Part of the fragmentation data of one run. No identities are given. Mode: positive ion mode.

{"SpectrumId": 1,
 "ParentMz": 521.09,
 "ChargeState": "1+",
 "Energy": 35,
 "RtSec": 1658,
 "peak_mz": [345.09],
 "y": [100]}

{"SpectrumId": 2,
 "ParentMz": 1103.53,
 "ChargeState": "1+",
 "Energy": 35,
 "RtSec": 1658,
 "peak_mz": [340.29,485.37,487.15,608.64,648.47,665.24,666.35,667.25,728.84,893.44,922.65,971.27,972.53,980.62,996.15,1020.38,1044.51,1048.35,1057.90,1076.82,1085.50,1088.80],
 "y": [22,22,16,26,35,89,56,34,17,22,25,45,16,27,27,25,17,27,64,38,100,34]}

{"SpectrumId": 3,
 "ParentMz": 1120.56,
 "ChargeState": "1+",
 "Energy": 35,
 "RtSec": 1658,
 "peak_mz": [423.69,626.51,746.54,801.57,879.25,982.11,1002.78,1038.97,1081.29,1096.44],
 "y": [8,4,8,12,17,70,13,100,19,9]}

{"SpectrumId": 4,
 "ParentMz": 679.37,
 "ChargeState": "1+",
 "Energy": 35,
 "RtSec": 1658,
 "peak_mz": [347.06,351.07,443.13,464.09,483.27,502.83,504.33,513.73,517.14,522.30,528.97,536.25,575.41,579.03,583.64,587.13,596.90,629.18,643.00,647.24,660.85,661.45],
 "y": [15,13,13,20,11,43,14,14,25,42,13,19,40,13,14,26,39,19,42,100,33,52]}

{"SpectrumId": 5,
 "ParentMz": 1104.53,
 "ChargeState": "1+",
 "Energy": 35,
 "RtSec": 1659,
 "peak_mz": [415.08,632.41,647.38,666.29,667.37,728.56,747.60,823.43,888.96,922.93,924.29,927.94,946.35,982.70,983.38,991.51,1016.97,1042.50,1046.77,1075.90,1077.51,1086.25],
 "y": [16,22,25,39,75,20,27,16,66,25,19,18,69,18,58,27,37,21,28,100,54,62]}

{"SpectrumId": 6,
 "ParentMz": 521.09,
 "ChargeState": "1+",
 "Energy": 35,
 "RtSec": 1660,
 "peak_mz": [345.09,359.04],
 "y": [100,4]}

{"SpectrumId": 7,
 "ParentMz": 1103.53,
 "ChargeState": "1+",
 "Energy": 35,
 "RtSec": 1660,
 "peak_mz": [485.33,486.31,514.23,608.28,647.53,648.37,665.14,666.28,667.42,746.03,802.09,822.41,893.55,894.63,971.52,980.55,981.52,1014.31,1043.04,1057.67,1084.55,1085.60],
 "y": [38,61,13,16,14,42,89,100,21,12,22,16,24,18,15,25,18,13,12,18,38,52]}

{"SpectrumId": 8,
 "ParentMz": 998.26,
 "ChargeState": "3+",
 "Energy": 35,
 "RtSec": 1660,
 "peak_mz": [426.21,720.41,754.61,822.27,854.90,951.54,1058.02,1075.72,1486.56,1837.38],
 "y": [3,24,14,25,11,11,100,19,7,3]}

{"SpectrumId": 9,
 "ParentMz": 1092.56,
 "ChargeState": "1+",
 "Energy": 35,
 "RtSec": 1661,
 "peak_mz": [368.28,412.60,503.26,659.54,768.50,930.26,953.37,996.81,1017.05,1071.08],
 "y": [4,35,25,5,9,4,11,12,22,100]}

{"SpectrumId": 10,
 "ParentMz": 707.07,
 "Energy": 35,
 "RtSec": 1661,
 "peak_mz": [360.00,396.67,473.08,512.02,551.78,606.91,611.83,656.22,656.90,658.22,663.20,671.70,677.10,677.79,678.81,681.99,683.29,684.12,687.92,689.76,691.02,693.46],
 "y": [18,10,12,14,10,19,25,15,11,34,10,11,12,11,13,24,10,19,39,100,29,18]}

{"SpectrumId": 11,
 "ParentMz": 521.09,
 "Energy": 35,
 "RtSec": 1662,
 "peak_mz": [345.05,359.08],
 "y": [100,11]}

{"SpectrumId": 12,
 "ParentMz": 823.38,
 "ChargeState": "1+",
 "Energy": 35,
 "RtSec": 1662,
 "peak_mz": [479.18,526.18,574.34,642.93,659.29,660.46,675.50,699.75,728.27,760.42,767.42,776.66,777.49,778.81,787.19,788.22,791.25,796.12,800.04,802.90,805.08,806.26],
 "y": [22,37,37,24,22,42,49,24,37,25,77,100,74,21,23,31,76,24,23,43,99,24]}

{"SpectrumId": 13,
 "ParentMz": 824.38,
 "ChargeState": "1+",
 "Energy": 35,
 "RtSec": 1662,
 "peak_mz": [414.51,441.39,639.86,648.04,689.58,708.40,724.34,731.07,747.33,767.67,777.29,779.62,785.70,789.68,790.30,792.21,794.32,800.25,802.02,806.13,807.65,808.81],
 "y": [12,24,12,24,24,15,17,13,13,17,37,12,84,15,10,14,13,73,100,26,56,26]}

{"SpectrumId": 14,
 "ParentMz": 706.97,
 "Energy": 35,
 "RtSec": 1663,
 "peak_mz": [612.26,633.34,658.36,677.22,678.24,683.52,689.84,690.89,694.00],
 "y": [20,18,20,22,25,31,100,37,29]}

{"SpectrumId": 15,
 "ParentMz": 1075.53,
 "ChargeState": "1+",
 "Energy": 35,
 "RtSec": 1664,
 "peak_mz": [351.10,397.86,442.28,508.24,515.36,771.50,801.08,809.69,810.37,868.34,877.25,907.99,908.68,954.96,1004.60,1044.01],
 "y": [29,44,13,9,5,27,21,26,28,13,30,18,22,26,26,100]}

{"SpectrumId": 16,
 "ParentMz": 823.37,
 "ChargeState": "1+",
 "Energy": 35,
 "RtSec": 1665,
 "peak_mz": [379.34,409.33,478.33,487.04,534.87,548.94,597.21,643.31,659.55,700.59,701.39,729.18,746.27,747.18,759.04,767.62,777.05,779.11,791.67,804.78,805.53,806.14],
 "y": [12,15,13,53,17,30,34,23,42,13,20,59,31,54,39,93,85,26,29,53,100,56]}

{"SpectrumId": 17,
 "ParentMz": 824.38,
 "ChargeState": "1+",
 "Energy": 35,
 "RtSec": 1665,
 "peak_mz": [348.36,442.77,470.30,639.43,644.50,648.29,662.03,693.24,702.37,713.27,720.33,735.96,777.30,778.24,778.98,786.17,791.64,795.57,801.22,802.25,806.03,810.29],
 "y": [15,12,20,14,15,20,13,59,29,48,15,15,34,15,65,53,24,13,65,18,31,100]}

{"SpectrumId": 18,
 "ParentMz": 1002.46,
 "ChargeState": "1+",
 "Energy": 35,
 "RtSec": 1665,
 "peak_mz": [423.45,425.26,441.31,469.07,683.11,700.87,701.51,728.88,746.83,839.34,985.95,987.27],
 "y": [14,32,28,100,38,96,5,74,68,35,23,77]}

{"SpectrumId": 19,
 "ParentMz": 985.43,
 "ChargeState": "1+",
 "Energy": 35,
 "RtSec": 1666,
 "peak_mz": [405.55,409.30,478.39,495.00,529.35,595.23,611.44,633.48,639.54,646.89,647.53,687.27,696.45,717.72,805.40,823.48,886.45,893.22,899.94,933.46,969.72],
 "y": [25,29,32,32,39,18,20,11,13,59,12,22,13,30,20,7,22,39,78,31,100]}

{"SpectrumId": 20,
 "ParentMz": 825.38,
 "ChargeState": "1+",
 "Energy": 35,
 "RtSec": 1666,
 "peak_mz": [457.43,487.29,559.26,566.18,589.33,646.13,678.67,687.29,689.47,702.79,751.62,764.30,776.22,777.09,780.51,783.95,795.02,797.65,799.03,801.55,807.42,813.09],
 "y": [27,23,19,20,65,65,43,30,15,60,36,52,67,100,46,57,64,58,89,46,22,31]}

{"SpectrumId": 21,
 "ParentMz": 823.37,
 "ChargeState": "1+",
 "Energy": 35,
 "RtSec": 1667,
 "peak_mz": [346.98,355.05,401.76,413.36,423.37,441.10,511.23,553.46,601.41,647.14,660.58,678.76,682.80,701.21,703.53,728.96,747.00,777.11,783.24,790.73,798.41,804.94],
 "y": [17,22,34,21,26,26,21,36,26,19,28,14,31,23,14,15,100,42,20,25,36,28]}

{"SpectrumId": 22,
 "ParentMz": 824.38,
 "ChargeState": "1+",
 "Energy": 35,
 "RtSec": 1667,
 "peak_mz": [393.41,450.70,454.55,470.05,520.35,548.58,553.15,567.04,615.19,630.28,637.95,672.45,704.27,712.13,730.07,747.96,777.98,787.96,802.07,802.75,806.51,807.80],
 "y": [22,23,35,35,20,35,27,22,17,30,21,17,24,42,17,35,79,26,46,29,100,32]}

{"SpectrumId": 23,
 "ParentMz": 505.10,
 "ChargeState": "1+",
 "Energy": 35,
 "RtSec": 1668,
 "peak_mz": [329.07],
 "y": [100]}

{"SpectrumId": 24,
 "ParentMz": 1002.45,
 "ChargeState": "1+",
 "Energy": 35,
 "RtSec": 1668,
 "peak_mz": [288.89,301.54,345.22,349.22,405.63,413.32,423.31,433.22,451.45,460.21,469.24,700.60,701.40,728.94,776.62,777.25,823.28,840.87,984.24,984.86],
 "y": [6,14,11,10,52,22,22,23,16,6,100,63,8,42,20,50,16,11,47,9]}

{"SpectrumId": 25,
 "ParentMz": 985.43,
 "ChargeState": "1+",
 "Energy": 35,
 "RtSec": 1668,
 "peak_mz": [443.24,461.99,566.09,585.95,592.43,600.47,635.86,651.38,661.42,701.34,804.25,805.25,823.30,839.19,843.68,884.92,911.24,946.50,954.18,956.62,967.13,969.40],
 "y": [9,5,8,21,10,8,5,3,3,10,18,6,8,5,9,8,4,11,6,24,62,100]}

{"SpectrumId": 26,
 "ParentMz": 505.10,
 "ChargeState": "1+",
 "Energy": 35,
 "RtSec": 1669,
 "peak_mz": [329.09],
 "y": [100]}

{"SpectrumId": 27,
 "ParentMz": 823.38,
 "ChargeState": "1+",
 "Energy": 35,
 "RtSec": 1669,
 "peak_mz": [395.33,407.19,413.53,469.45,486.73,548.77,563.80,658.05,667.13,685.02,701.58,728.82,747.02,749.79,751.14,756.91,776.72,777.55,778.76,799.04,805.33,810.63],
 "y": [38,35,44,61,30,42,20,21,49,52,20,53,22,18,26,46,90,68,21,100,58,20]}

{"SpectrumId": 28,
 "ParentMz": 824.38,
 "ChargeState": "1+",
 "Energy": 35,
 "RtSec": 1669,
 "peak_mz": [291.42,297.41,414.27,548.21,548.81,553.43,671.59,684.18,696.89,723.43,748.42,760.33,777.42,778.35,780.37,784.08,788.37,790.43,792.58,799.50,805.89,807.60],
 "y": [15,17,18,100,40,30,18,20,56,21,58,49,53,55,17,24,14,18,12,12,69,95]}

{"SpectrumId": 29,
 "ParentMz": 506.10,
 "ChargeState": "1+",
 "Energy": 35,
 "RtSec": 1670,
 "peak_mz": [329.16,330.13],
 "y": [41,100]}

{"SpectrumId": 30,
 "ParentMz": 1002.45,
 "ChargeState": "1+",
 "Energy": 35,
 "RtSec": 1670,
 "peak_mz": [377.14,423.40,440.99,451.81,469.13,471.27,553.36,604.08,682.95,701.87,747.03,822.54,877.38,940.91,951.41],
 "y": [41,38,10,29,37,53,10,26,9,23,22,45,16,100,48]}

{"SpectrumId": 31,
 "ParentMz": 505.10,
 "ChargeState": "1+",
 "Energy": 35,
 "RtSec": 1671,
 "peak_mz": [329.11],
 "y": [100]}

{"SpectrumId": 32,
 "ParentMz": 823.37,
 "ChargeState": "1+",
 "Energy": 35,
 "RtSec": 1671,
 "peak_mz": [440.63,451.33,548.44,583.10,587.77,675.49,678.93,682.81,690.81,692.70,701.08,703.26,736.23,741.20,747.00,771.26,777.34,785.74,787.36,796.92,804.88,806.80],
 "y": [23,17,20,15,15,29,66,100,33,13,53,21,24,19,31,32,55,38,15,93,31,71]}

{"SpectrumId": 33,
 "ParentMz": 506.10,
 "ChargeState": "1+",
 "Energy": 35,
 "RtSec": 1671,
 "peak_mz": [329.16,330.11],
 "y": [43,100]}

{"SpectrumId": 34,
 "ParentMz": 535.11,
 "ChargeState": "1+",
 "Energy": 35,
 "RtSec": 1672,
 "peak_mz": [359.09],
 "y": [100]}

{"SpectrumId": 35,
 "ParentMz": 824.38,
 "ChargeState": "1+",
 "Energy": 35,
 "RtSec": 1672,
 "peak_mz": [289.88,362.42,417.82,483.04,487.08,548.88,553.70,569.93,648.23,654.85,668.22,671.46,717.87,719.63,746.87,748.50,771.78,778.08,783.97,792.34,793.15,806.31],
 "y": [24,22,30,20,26,68,65,21,47,60,27,28,35,31,25,22,22,35,39,34,100,83]}

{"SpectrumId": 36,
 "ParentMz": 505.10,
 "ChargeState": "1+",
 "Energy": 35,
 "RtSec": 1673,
 "peak_mz": [329.11],
 "y": [100]}

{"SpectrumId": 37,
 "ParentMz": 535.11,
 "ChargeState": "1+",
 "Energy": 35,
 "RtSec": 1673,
 "peak_mz": [359.12],
 "y": [100]}

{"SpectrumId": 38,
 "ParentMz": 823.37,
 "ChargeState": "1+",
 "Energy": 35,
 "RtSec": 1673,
 "peak_mz": [382.34,413.33,420.43,423.53,506.09,509.16,521.17,548.39,578.32,583.13,617.30,643.46,661.19,728.09,747.03,758.91,769.02,775.48,776.75,777.40,787.87,804.79],
 "y": [18,25,18,32,22,14,17,100,30,32,17,37,16,36,25,28,88,26,94,18,58,44]}

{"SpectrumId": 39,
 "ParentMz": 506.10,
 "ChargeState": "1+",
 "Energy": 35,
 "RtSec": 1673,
 "peak_mz": [329.16,330.12],
 "y": [39,100]}

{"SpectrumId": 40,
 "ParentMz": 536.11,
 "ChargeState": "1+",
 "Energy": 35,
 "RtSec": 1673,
 "peak_mz": [359.08,360.07],
 "y": [100,86]}

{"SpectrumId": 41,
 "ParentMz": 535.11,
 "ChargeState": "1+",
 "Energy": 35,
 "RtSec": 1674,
 "peak_mz": [359.06],
 "y": [100]}

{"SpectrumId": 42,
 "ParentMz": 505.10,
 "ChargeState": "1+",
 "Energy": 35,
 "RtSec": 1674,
 "peak_mz": [329.08],
 "y": [100]}

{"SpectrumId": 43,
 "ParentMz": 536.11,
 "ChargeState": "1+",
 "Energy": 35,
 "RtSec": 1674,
 "peak_mz": [359.08,360.10],
 "y": [100,100]}

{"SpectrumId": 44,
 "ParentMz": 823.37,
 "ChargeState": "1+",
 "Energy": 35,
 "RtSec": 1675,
 "peak_mz": [308.15,389.17,463.15,469.49,480.21,487.13,535.15,573.07,575.69,583.51,661.18,665.24,725.46,729.35,743.11,747.38,756.22,777.30,778.37,793.01,805.83,809.28],
 "y": [7,8,26,12,7,8,10,11,26,24,8,17,10,11,14,36,95,13,9,51,42,100]}

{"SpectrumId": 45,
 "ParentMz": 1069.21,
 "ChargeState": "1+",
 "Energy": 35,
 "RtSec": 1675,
 "peak_mz": [446.53,592.30,932.17,958.49,1019.84,1027.40],
 "y": [12,10,22,34,50,100]}

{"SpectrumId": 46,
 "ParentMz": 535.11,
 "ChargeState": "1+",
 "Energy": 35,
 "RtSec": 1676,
 "peak_mz": [359.11],
 "y": [100]}

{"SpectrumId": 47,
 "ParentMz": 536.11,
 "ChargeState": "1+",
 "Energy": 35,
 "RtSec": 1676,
 "peak_mz": [359.08,360.08],
 "y": [65,100]}

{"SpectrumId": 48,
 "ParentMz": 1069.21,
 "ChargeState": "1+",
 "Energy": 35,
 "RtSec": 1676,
 "peak_mz": [448.39,768.64,819.88,865.39,1006.53],
 "y": [28,29,43,100,93]}

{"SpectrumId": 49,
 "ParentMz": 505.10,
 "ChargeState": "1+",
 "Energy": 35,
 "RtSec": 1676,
 "peak_mz": [329.12],
 "y": [100]}

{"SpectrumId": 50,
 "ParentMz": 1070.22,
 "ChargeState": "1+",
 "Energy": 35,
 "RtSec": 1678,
 "peak_mz": [702.54,717.05,726.92,766.84,870.39,872.12,873.67,876.87,915.61,918.83,934.56,955.41,1003.78,1026.39,1044.32,1049.13,1049.84],
 "y": [9,15,24,3,6,8,9,27,22,29,14,9,5,12,99,100,56]}

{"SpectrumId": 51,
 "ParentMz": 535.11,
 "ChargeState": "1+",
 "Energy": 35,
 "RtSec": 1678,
 "peak_mz": [359.02],
 "y": [100]}

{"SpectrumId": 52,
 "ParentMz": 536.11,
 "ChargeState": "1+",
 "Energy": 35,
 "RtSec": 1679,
 "peak_mz": [359.11,360.11],
 "y": [100,62]}

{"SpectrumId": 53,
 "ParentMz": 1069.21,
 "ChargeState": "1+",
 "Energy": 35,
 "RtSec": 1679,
 "peak_mz": [468.02,705.87,797.40,972.11,983.29,1021.77,1039.08,1040.42],
 "y": [25,8,10,18,14,100,6,15]}

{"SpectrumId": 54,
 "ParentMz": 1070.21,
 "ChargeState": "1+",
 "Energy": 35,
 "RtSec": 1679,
 "peak_mz": [459.48,626.40,639.77,685.51,697.73,706.42,756.11,762.27,768.33,795.47,820.24,885.06,933.01,934.68,964.80,974.20,978.61,1007.70,1011.74,1037.08],
 "y": [14,24,39,12,36,31,18,43,5,19,13,27,8,83,31,3,9,6,42,100]}

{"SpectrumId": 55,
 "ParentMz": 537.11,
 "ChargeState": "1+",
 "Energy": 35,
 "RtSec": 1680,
 "peak_mz": [359.16,360.15,361.11],
 "y": [59,100,72]}

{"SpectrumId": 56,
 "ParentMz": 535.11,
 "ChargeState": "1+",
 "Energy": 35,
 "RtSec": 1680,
 "peak_mz": [359.07],
 "y": [100]}

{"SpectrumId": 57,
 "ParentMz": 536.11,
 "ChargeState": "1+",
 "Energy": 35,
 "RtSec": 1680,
 "peak_mz": [359.05,360.07],
 "y": [64,100]}

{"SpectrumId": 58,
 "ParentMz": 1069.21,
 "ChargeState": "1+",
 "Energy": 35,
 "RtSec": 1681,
 "peak_mz": [591.50,716.45,893.40,1009.55,1017.81,1039.43,1043.43],
 "y": [14,19,13,100,40,27,16]}

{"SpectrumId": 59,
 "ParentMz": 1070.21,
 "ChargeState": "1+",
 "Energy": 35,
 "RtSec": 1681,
 "peak_mz": [340.16,467.27,586.55,595.18,618.64,664.57,701.26,777.91,820.49,874.37,887.31,894.21,897.45,977.14,980.76,1008.59,1015.54,1025.32,1031.52,1034.21,1044.74,1048.81],
 "y": [11,35,12,7,9,13,12,8,39,8,21,9,11,20,20,17,10,25,30,84,60,100]}

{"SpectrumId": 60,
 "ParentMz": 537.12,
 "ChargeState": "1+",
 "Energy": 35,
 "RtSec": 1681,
 "peak_mz": [359.09,360.09,361.07],
 "y": [44,52,100]}

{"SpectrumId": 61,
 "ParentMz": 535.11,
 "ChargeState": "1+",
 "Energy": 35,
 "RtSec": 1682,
 "peak_mz": [359.07],
 "y": [100]}

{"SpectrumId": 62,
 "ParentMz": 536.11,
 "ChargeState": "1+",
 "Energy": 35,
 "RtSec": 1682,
 "peak_mz": [359.17,360.14],
 "y": [85,100]}

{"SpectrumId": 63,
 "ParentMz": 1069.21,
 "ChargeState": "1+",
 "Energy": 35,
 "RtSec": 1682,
 "peak_mz": [532.37,738.01,805.14,842.27,920.05,996.37,1018.42,1041.58,1046.86,1050.53,1052.85],
 "y": [14,86,13,71,25,100,80,12,12,16,8]}

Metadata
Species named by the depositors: Spinacia oleracea
MS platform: LTQ-FT (Thermo Fisher Scientific)
Sample: organism: Spinacia oleracea; tissue: leaf; cultivar: Wasesaradaakari
Dataset: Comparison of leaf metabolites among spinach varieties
